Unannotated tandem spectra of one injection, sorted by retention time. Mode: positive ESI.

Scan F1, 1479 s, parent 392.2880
M/Z	Int.
149.0235	459
150.0267	189
182.8989	123
188.7710	116
204.7876	999
204.8742	154
239.9566	130
259.9834	130
260.9606	135
284.0665	509
300.8698	137
306.0409	125
328.8928	215
355.9487	120
369.7341	128
379.7130	125

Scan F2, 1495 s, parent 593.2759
M/Z	Int.
204.7919	168
284.0667	77
302.3653	41
373.2900	27
389.4759	82
391.2843	286
398.0823	28
472.4462	41
473.2282	29
510.8158	29
533.2543	909
537.5403	28
593.2753	999

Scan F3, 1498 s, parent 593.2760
M/Z	Int.
204.7908	129
284.0666	68
391.2843	243
533.2546	878
564.2410	27
593.2756	999

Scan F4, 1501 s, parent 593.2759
M/Z	Int.
204.7965	122
204.8155	35
204.8815	29
249.8941	24
274.2610	24
284.0659	69
302.3712	26
391.2843	205
418.5114	27
461.1484	26
472.4564	34
533.2544	778
593.2753	999

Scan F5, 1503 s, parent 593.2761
M/Z	Int.
166.0061	30
183.1810	31
198.9685	33
204.7922	212
223.2357	29
233.9876	29
258.3155	41
274.2630	33
284.0661	117
391.2843	365
397.2786	29
414.0080	37
417.0518	32
418.5140	37
472.4632	51
533.2545	941
537.5507	48
584.5729	33
593.2758	999

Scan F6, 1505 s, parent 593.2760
M/Z	Int.
160.0125	62
165.1032	53
204.7914	349
249.8896	56
251.8070	63
258.2505	48
284.0664	183
335.0305	62
366.3274	44
369.4166	45
389.3961	59
389.4557	87
391.2843	498
418.4975	52
456.4130	53
472.4464	77
503.6129	48
527.5483	42
533.2538	943
542.3409	43
572.6735	49
593.2750	999

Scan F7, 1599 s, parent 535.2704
M/Z	Int.
161.1378	56
204.7803	55
204.7903	260
244.8208	48
258.2271	70
258.3095	61
274.2431	53
284.0672	154
302.3554	68
318.8823	48
356.6789	47
391.2843	410
418.4790	52
435.2547	298
447.2152	102
463.2860	130
471.3159	49
484.2513	57
506.2329	66
507.2756	656
507.9803	59
535.2701	999

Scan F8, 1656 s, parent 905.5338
M/Z	Int.
284.0669	146
302.3332	55
373.2485	61
389.4748	54
389.7560	50
391.2843	368
418.4570	81
439.7997	51
448.0471	50
472.3959	63
537.4772	67
644.5151	97
661.6196	61
662.2429	47
715.5805	57
744.2369	59
749.2782	48
750.8306	57
788.8402	55
830.6539	55
895.1461	49
905.5333	999

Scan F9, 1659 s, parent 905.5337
M/Z	Int.
258.2826	54
271.2631	46
284.0668	191
335.0237	54
336.8570	46
343.7992	54
360.0306	47
373.2824	79
389.4602	89
391.2843	394
467.3546	56
472.4319	88
528.7620	51
537.5191	75
543.3408	52
617.0486	62
644.4999	69
805.7587	81
827.0153	57
840.8083	70
863.8182	58
905.5346	999

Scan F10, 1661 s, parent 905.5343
M/Z	Int.
284.0667	204
313.3534	52
328.8294	43
334.8746	54
335.0015	60
373.2629	63
389.4086	60
389.4554	101
391.2843	335
413.9493	53
418.4682	97
425.8440	54
471.5166	55
472.4108	69
504.5679	56
644.5166	92
681.1002	59
743.6711	67
762.6541	51
829.7078	61
839.8340	57
905.5323	999

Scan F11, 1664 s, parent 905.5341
M/Z	Int.
258.2623	57
274.2336	72
284.0668	227
364.1866	57
389.4485	76
389.4710	108
391.2850	280
439.5321	56
537.4941	96
549.4106	58
558.9921	56
562.9802	56
589.9922	55
617.0144	67
625.6832	54
644.5110	85
660.1293	64
767.9708	59
805.7491	73
849.1879	57
883.9691	88
905.5335	999

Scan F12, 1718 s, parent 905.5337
M/Z	Int.
237.1384	42
249.8640	48
274.2250	60
284.0663	149
373.2492	47
389.4571	98
391.2841	193
418.4524	69
472.3938	70
505.8800	41
560.4265	49
562.5467	43
587.8665	41
606.5911	42
628.1484	46
630.0939	49
644.5317	62
685.0501	47
805.7339	47
819.2180	46
840.8373	55
905.5320	999

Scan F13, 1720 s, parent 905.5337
M/Z	Int.
251.7751	56
274.2256	67
284.0667	174
328.8501	67
373.2517	73
391.2841	204
411.4969	55
418.4575	66
422.2938	57
467.2379	60
557.9393	61
580.9429	53
617.1110	57
685.3105	54
699.3217	54
701.8863	65
721.1511	56
775.0745	58
805.7393	105
838.4680	66
857.0791	53
905.5316	999

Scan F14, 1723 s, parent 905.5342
M/Z	Int.
249.8864	49
251.7686	71
258.2828	59
258.3190	62
274.2483	78
284.0667	155
391.2838	161
418.4901	55
485.7851	48
505.5656	49
521.7992	51
529.4217	51
553.4729	50
600.3251	51
617.0630	61
644.5209	71
785.0605	49
805.7449	78
821.9845	50
840.8741	51
877.3082	51
905.5317	999

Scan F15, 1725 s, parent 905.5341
M/Z	Int.
284.0655	159
328.8515	46
335.0000	60
335.3160	44
357.0764	43
373.2522	73
389.4719	79
391.2833	186
407.1910	47
418.4574	56
449.9334	36
472.3980	65
526.9525	60
553.8649	47
617.0142	54
644.5502	79
743.2839	50
744.4548	49
767.6433	43
805.7451	63
840.8523	65
905.5317	999

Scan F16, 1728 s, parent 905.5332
M/Z	Int.
235.9031	46
249.8816	74
271.7269	50
284.0663	154
302.3542	67
304.8399	43
305.8696	58
309.7258	46
314.8803	65
389.4771	120
391.2839	179
414.8462	49
418.4821	62
472.4341	73
544.7637	48
578.8884	60
706.6902	50
743.1077	70
788.8935	58
833.6487	48
881.9038	53
905.5321	999

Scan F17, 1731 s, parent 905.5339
M/Z	Int.
258.3025	55
268.1422	51
270.7421	47
284.0662	148
316.3366	44
328.8423	52
382.7195	49
389.4586	107
391.2846	93
398.7458	53
415.0900	46
418.4765	52
440.7061	55
531.5654	52
538.8432	46
644.5269	83
715.6305	62
788.8481	52
805.7444	62
892.3466	50
905.5309	999

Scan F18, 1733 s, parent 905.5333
M/Z	Int.
258.2911	75
284.0664	190
302.3624	70
335.0164	70
346.4117	60
373.2854	74
391.2836	259
401.0512	67
418.4961	90
472.4427	96
475.6816	59
563.8751	70
613.3195	57
644.5027	101
743.2822	80
805.7458	90
819.1833	77
839.9056	70
840.8398	89
862.0791	80
877.8125	87
905.5330	999

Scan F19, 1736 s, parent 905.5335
M/Z	Int.
258.7630	57
284.0663	220
302.3453	79
328.8282	58
349.2653	55
369.1071	53
373.2664	70
391.2837	160
418.4713	95
432.8463	59
472.4150	92
505.8129	57
537.5018	74
544.4557	56
644.5088	63
650.1877	76
712.7125	58
739.8151	68
742.9690	59
743.2537	62
850.5584	60
905.5316	999

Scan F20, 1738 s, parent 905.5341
M/Z	Int.
258.2901	62
284.0669	185
321.2423	48
334.7294	50
379.9420	50
391.2842	154
392.2137	60
415.3119	48
418.4818	91
472.4216	93
562.0541	47
627.2327	73
644.4935	55
654.9380	58
736.3833	42
762.2378	65
773.2435	44
819.1799	54
851.1456	58
905.5322	999

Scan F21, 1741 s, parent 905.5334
M/Z	Int.
243.2200	55
258.3245	67
267.8852	56
273.1872	48
274.2405	60
284.0668	195
334.3896	49
391.2852	117
418.4798	74
444.7930	52
472.4235	93
530.3173	49
537.5162	65
580.2610	49
644.4846	90
670.2343	55
697.5350	49
715.6219	63
745.8151	51
768.2850	55
898.9735	61
905.5313	999

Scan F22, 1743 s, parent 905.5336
M/Z	Int.
249.8756	89
274.2391	66
284.0668	210
311.0100	57
328.8138	68
331.7879	58
389.4323	71
389.4702	159
391.2830	195
418.4775	89
443.3671	59
472.4207	67
472.9672	67
561.7088	63
602.1376	59
610.7168	57
644.4668	94
726.1337	65
805.7480	73
813.0367	59
840.8223	59
905.5308	999

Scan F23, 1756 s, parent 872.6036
M/Z	Int.
258.3153	291
284.0666	869
300.8064	276
337.3272	303
351.8005	240
373.3031	325
389.4720	545
391.2837	999
458.9609	270
472.4603	442
478.5163	288
526.9091	251
537.5589	287
547.8692	256
644.4637	317
697.3830	292
715.6857	341
766.9820	242
805.7495	449
814.2499	293
840.8196	336
859.2706	274

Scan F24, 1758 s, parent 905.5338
M/Z	Int.
244.7466	48
249.8899	64
251.7653	63
284.0668	174
335.0305	59
391.2849	109
418.5040	56
433.7855	50
472.4503	67
482.5256	49
524.0446	51
601.7296	52
621.7009	51
634.7250	50
644.5287	94
743.6641	64
744.2760	66
805.7621	65
825.9200	57
829.7760	50
839.9183	74
905.5323	999

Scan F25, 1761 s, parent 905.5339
M/Z	Int.
243.8259	52
258.2989	100
284.0660	212
314.3104	59
328.3207	65
391.2829	203
472.4558	116
532.0376	57
644.5417	81
683.5814	60
696.0463	60
743.2603	67
752.5601	56
805.7498	85
861.2296	71
880.7993	83
905.5325	999

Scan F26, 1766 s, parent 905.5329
M/Z	Int.
258.2439	49
258.3175	50
284.0658	164
288.8419	42
290.1158	41
302.3470	57
328.8456	42
334.9910	44
373.2688	47
391.2819	125
465.7994	44
469.2427	42
531.8553	51
532.7705	44
558.6789	43
617.0407	41
644.5336	56
715.6080	55
744.4305	42
840.8583	48
887.0197	50
905.5305	999

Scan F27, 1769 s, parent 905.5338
M/Z	Int.
247.0358	45
249.8872	55
284.0667	176
302.3632	48
335.0264	62
373.2926	54
385.1287	43
391.2844	139
418.4948	50
431.4668	55
472.4423	59
525.9798	43
541.2033	54
542.6558	58
555.3691	53
644.5123	77
652.3094	46
776.5985	47
789.4753	54
805.7550	72
877.5676	50
905.5321	999

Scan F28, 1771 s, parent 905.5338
M/Z	Int.
274.2465	60
284.0660	199
335.0201	72
366.0514	51
386.8297	60
391.2837	145
418.4865	76
459.1993	51
472.4318	80
567.4199	62
644.4946	69
682.1121	54
701.7999	63
724.8520	53
795.3452	54
805.7531	95
819.1781	61
839.8729	67
840.8232	51
881.4455	66
882.0411	52
905.5317	999

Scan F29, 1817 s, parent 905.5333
M/Z	Int.
241.7403	60
283.7749	61
284.0656	226
329.0087	75
356.2141	64
369.1967	58
391.2839	204
418.4894	70
432.2673	66
444.9792	51
452.4572	67
472.4359	98
567.9252	76
611.1324	58
617.0659	56
644.4725	66
742.5080	97
810.0752	64
905.5311	999

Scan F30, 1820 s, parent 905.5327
M/Z	Int.
249.8956	44
253.9555	43
271.1788	42
284.0672	142
293.7492	42
335.0371	51
373.2936	52
389.4740	51
391.2843	293
472.4515	50
536.7379	47
537.5421	51
542.9310	46
584.6268	44
662.9711	42
697.6991	52
758.7343	43
806.4667	47
819.2083	63
840.8353	53
855.2410	46
905.5333	999

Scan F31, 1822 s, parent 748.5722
M/Z	Int.
204.7946	37
204.8039	143
204.8159	38
204.8897	24
251.7696	30
256.9799	23
274.2567	28
284.0663	81
389.4609	53
391.2843	590
418.5046	31
472.4516	39
503.8240	27
589.9071	23
620.4830	23
640.8689	23
644.5360	22
692.6630	24
715.6682	27
724.6284	28
744.1713	26
748.5714	999

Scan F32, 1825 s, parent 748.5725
M/Z	Int.
204.8058	133
279.1592	41
284.0672	64
391.2843	999
748.5717	610

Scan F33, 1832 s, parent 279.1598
M/Z	Int.
94.0040	62
118.1166	79
142.9199	64
145.8184	57
149.0236	999
161.1297	83
167.0343	322
168.1054	63
171.9262	63
176.0967	70
190.0056	66
204.8026	503
204.8880	105
233.9130	67
246.7221	73
251.7814	81
258.2583	84
258.3206	65
275.3373	61

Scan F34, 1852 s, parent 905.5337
M/Z	Int.
284.0674	158
300.8480	55
317.0493	46
351.0330	43
373.3001	63
391.2849	234
418.5096	59
472.4623	67
520.6088	43
528.4681	42
538.0494	46
552.7274	44
603.0108	46
627.2391	53
644.5371	62
668.7474	48
724.2015	51
743.0555	52
752.3208	50
805.7888	76
833.9295	45
905.5338	999

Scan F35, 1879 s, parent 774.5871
M/Z	Int.
204.7919	254
204.8020	999
207.1143	192
237.1634	159
257.2537	202
258.2833	199
258.3123	182
265.1507	179
284.0672	644
356.3533	202
391.2854	255
418.4990	216
426.2307	186
432.3830	189
544.7773	164
566.1372	166
644.5632	250
667.7558	175
742.5287	166
750.4542	163
752.3495	163
765.7832	186

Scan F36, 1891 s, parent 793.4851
M/Z	Int.
218.9950	33
231.2394	33
249.8864	33
274.2502	36
284.0664	125
284.1654	31
293.0814	30
299.2561	31
302.3583	39
339.6595	31
350.0902	35
418.4908	45
455.9652	35
472.4354	50
517.2758	292
537.5290	45
596.2188	34
644.5814	68
685.8428	36
741.6502	36
774.4200	33
793.4839	999

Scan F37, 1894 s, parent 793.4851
M/Z	Int.
228.2063	82
235.9641	78
249.8757	70
258.2849	75
274.2388	81
282.9957	74
284.0664	213
302.3480	101
335.0134	92
350.9728	84
354.3897	71
373.2697	118
391.2836	87
391.9557	78
418.4769	72
472.4201	80
517.2771	268
533.8291	68
591.8945	70
742.1562	81
746.6022	70
793.4831	999

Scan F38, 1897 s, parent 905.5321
M/Z	Int.
258.2095	77
258.2653	69
258.3065	69
284.0666	209
302.3533	63
328.8684	58
335.0174	59
347.2638	51
373.2796	77
472.4364	77
519.7333	54
527.1263	71
536.2009	52
537.2753	55
617.0544	75
644.5762	98
646.7910	52
734.2277	67
742.9982	76
830.5239	71
840.8254	73
905.5316	999

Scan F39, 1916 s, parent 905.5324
M/Z	Int.
249.8635	58
258.3222	91
284.0667	196
296.8924	56
324.9145	57
418.4591	87
472.3947	111
479.8622	54
577.2233	64
605.6617	68
637.9402	67
644.6119	77
666.4780	57
742.6701	68
905.5300	999

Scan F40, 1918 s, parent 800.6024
M/Z	Int.
227.1356	286
249.3033	315
265.0330	297
274.2224	292
284.0658	999
285.8769	315
316.0662	306
373.2614	333
408.2068	289
419.0363	318
450.1127	313
477.0059	306
485.5162	331
533.6431	433
572.4401	348
613.6986	278
617.0239	364
644.6072	351
672.0361	287
690.8175	280
715.6093	445
760.0038	300

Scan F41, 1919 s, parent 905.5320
M/Z	Int.
245.8862	55
250.2093	57
251.7986	73
258.3229	94
259.8249	57
284.0665	163
302.3423	73
316.8465	59
328.8758	81
341.0925	66
373.2591	79
393.2045	64
420.2364	63
472.4067	73
609.1395	64
641.6780	61
644.6073	103
805.7957	117
840.8405	137
848.9266	65
905.5317	999

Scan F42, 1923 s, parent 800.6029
M/Z	Int.
221.8113	45
234.1778	46
251.7977	57
258.2947	70
284.0665	185
318.8020	46
345.7326	52
418.4662	67
432.8580	44
472.4118	62
537.4906	55
593.7135	61
690.0413	52
800.6013	999

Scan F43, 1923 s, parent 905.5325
M/Z	Int.
251.8864	64
284.0668	241
312.0659	65
319.8963	63
345.7356	61
373.2499	75
418.4521	80
430.1199	62
432.9822	63
462.4460	69
472.3881	108
525.7335	61
734.6506	63
752.5305	62
805.7953	90
882.2136	72
896.3356	69
905.5304	999

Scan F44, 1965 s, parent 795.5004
M/Z	Int.
258.2001	66
266.9969	61
284.0655	217
326.6616	64
343.3058	66
349.8799	67
418.4807	85
461.0881	72
472.4290	96
492.4089	62
500.2952	67
515.8046	69
517.2749	98
519.2929	144
522.0218	78
539.9377	64
559.8003	61
644.6158	81
685.0034	72
687.0908	72
742.6613	81
795.4988	999

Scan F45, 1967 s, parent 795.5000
M/Z	Int.
223.9842	46
251.7991	51
258.2866	55
284.0666	137
289.8402	40
328.8793	54
370.9610	45
371.9523	48
373.2921	61
418.4988	60
472.4464	82
511.8012	42
515.4161	40
517.2767	118
519.2908	180
537.5397	53
584.6447	50
644.6066	63
702.1388	43
715.6550	46
759.2620	42
795.4989	999

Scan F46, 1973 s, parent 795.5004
M/Z	Int.
228.1198	47
250.1198	42
254.0169	45
265.8015	44
284.0661	150
315.0628	36
328.8619	58
335.0354	63
355.8170	50
356.7397	44
359.3147	40
400.7347	38
418.5067	75
472.4532	55
502.1075	55
517.2765	105
519.2934	117
644.5634	97
740.6107	46
742.5021	79
743.6880	52
795.4994	999

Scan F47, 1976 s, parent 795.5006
M/Z	Int.
218.8522	47
249.8886	67
258.3137	48
263.1400	52
269.1730	59
274.2570	64
284.0661	179
332.7876	50
342.3814	52
373.1397	53
418.5010	76
450.5271	61
465.7305	51
517.2771	114
519.2909	105
537.5037	48
537.5330	59
617.0629	64
644.5762	96
690.9869	58
742.5677	53
795.4994	999

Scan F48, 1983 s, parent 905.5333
M/Z	Int.
249.8778	60
258.1592	62
258.3009	100
259.1904	69
284.0658	212
312.3269	65
373.2742	81
418.4796	94
428.8315	60
477.0706	61
491.1506	73
537.5117	85
590.4122	60
641.8686	76
666.0790	67
700.4908	62
742.6643	71
750.8121	60
805.8007	73
905.5316	999

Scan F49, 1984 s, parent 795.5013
M/Z	Int.
217.2187	60
251.7751	69
284.0661	220
299.0260	58
299.0632	65
389.4409	61
411.9644	57
418.4641	100
418.8414	63
472.4124	72
517.2774	85
663.2381	71
679.6282	56
720.8433	67
742.6164	74
795.4991	999

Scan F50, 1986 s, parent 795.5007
M/Z	Int.
249.8783	71
255.8645	49
258.2347	78
258.3086	77
258.3188	54
284.0658	195
295.8975	52
330.7269	58
337.7679	52
373.2813	78
418.4883	79
517.2737	107
519.2913	126
537.5231	80
546.1093	65
644.5443	90
692.0294	61
740.6472	68
795.5001	999

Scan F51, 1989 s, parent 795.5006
M/Z	Int.
246.1786	49
258.2603	61
258.2685	74
258.3195	88
284.0659	172
302.3571	59
373.2813	53
404.7141	48
418.4921	57
472.4339	59
507.4873	50
517.2753	120
519.2913	102
537.5219	55
539.0225	51
564.4892	48
605.2626	52
644.5480	73
742.3447	58
777.9678	50
788.8584	75
795.4997	999

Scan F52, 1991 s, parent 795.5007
M/Z	Int.
207.1045	50
245.9594	49
284.0662	170
308.9364	47
338.7487	44
380.3599	52
386.7149	45
472.4024	81
517.2753	95
519.2900	117
644.5374	87
674.5823	46
719.4420	42
754.0501	41
758.9664	42
759.0016	39
759.9240	45
795.4990	999

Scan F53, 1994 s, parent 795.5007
M/Z	Int.
249.8701	67
251.7991	68
258.2460	65
270.0451	52
274.2327	56
283.8694	64
284.0657	201
327.3293	53
373.2621	69
409.2616	56
472.4095	79
472.9971	54
517.2738	99
519.2980	95
644.5955	76
667.2745	62
704.5881	56
715.3755	60
742.7352	75
771.2714	61
795.5003	999

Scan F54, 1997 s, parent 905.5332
M/Z	Int.
249.8840	68
284.0661	228
308.2818	62
328.8686	86
418.4836	76
464.7392	53
472.0419	62
478.6665	54
496.7565	56
537.5300	66
642.5147	63
644.5828	93
715.7542	60
718.4292	66
742.9317	96
764.5307	68
775.5746	57
805.8038	76
859.0334	65
862.6851	70
877.8344	82
905.5311	999

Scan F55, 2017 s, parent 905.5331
M/Z	Int.
253.8063	61
258.2634	79
258.3126	59
284.0661	207
291.2474	57
306.0165	61
312.3044	58
373.2655	58
396.2829	69
414.9403	56
418.4666	71
445.2232	65
472.4086	102
537.5008	69
582.0504	58
628.4729	62
668.3109	61
767.9437	57
772.1587	70
839.8472	67
840.8215	99
905.5317	999

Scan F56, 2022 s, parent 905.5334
M/Z	Int.
245.8242	67
258.2432	56
274.2295	98
280.3114	52
284.0668	196
373.2533	75
389.9406	58
418.4620	68
472.4043	67
503.7382	65
519.6127	56
566.9673	64
644.6229	63
673.8846	59
680.5546	54
724.3459	57
767.8345	58
805.8111	90
818.6402	67
839.8132	67
879.4887	68
905.5319	999

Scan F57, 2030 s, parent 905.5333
M/Z	Int.
258.2619	64
258.2966	90
274.2327	77
284.0667	251
335.0024	71
351.7920	62
352.7336	62
472.4069	105
531.8544	63
537.4869	85
540.4513	67
550.3439	73
571.3828	77
644.6470	123
712.0834	73
742.6034	83
768.4282	72
839.8309	97
845.0374	64
873.8667	74
905.5312	999

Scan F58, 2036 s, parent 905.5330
M/Z	Int.
258.2893	86
258.3017	62
267.0163	59
284.0666	207
287.8451	62
335.0052	84
344.1856	67
348.0319	57
349.2991	67
376.2986	72
382.9056	59
418.4656	83
454.9600	69
472.4100	105
569.3091	72
644.6407	107
714.9189	77
805.8027	78
840.8200	76
857.7532	72
861.0695	79
905.5322	999

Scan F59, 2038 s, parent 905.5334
M/Z	Int.
258.2971	53
274.2393	48
284.0664	149
373.6870	41
402.8751	40
428.6910	42
437.9327	40
472.4213	62
511.7049	41
518.3097	39
545.8268	41
579.7881	45
627.2361	58
644.6190	65
722.5283	49
728.4469	39
756.8777	38
775.5906	52
805.8061	74
840.8160	52
886.5842	48
905.5317	999

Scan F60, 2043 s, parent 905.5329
M/Z	Int.
251.8254	55
252.2972	46
258.3077	49
284.0669	172
286.6858	66
392.0903	46
418.4880	60
427.2783	58
462.3322	44
472.4346	65
499.4614	51
515.7626	50
530.3062	45
599.8768	47
617.0533	56
644.6725	64
651.2379	46
805.8085	62
839.8676	59
840.8406	74
893.9960	47
905.5312	999

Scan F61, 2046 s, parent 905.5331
M/Z	Int.
258.3070	69
258.3143	78
284.0667	214
370.0425	70
373.2650	58
387.0204	59
516.0312	66
532.5599	63
612.7866	70
644.6559	100
707.2943	61
710.8675	79
752.9780	62
877.3939	64
905.5310	999

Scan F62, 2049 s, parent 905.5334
M/Z	Int.
271.7087	62
273.8072	66
274.2363	75
284.0655	227
371.1892	66
389.4759	108
398.3472	73
418.4719	101
472.4152	104
566.8334	68
597.2164	61
624.1857	69
640.9401	72
644.6649	86
673.2980	80
702.5750	64
727.6040	70
743.0705	80
774.4808	64
812.2026	73
854.1100	63
905.5317	999

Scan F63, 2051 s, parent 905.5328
M/Z	Int.
249.8712	72
284.0666	205
315.8975	57
321.9341	54
335.0045	75
351.9395	68
360.3821	52
400.3896	71
418.4720	85
448.2007	55
472.4082	75
519.2593	52
520.2187	56
604.1646	60
628.5881	67
644.6996	78
661.0999	65
672.8308	63
819.2228	66
825.9990	69
905.5317	999

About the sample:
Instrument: LTQ Orbitrap
Run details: run type: blank
Study: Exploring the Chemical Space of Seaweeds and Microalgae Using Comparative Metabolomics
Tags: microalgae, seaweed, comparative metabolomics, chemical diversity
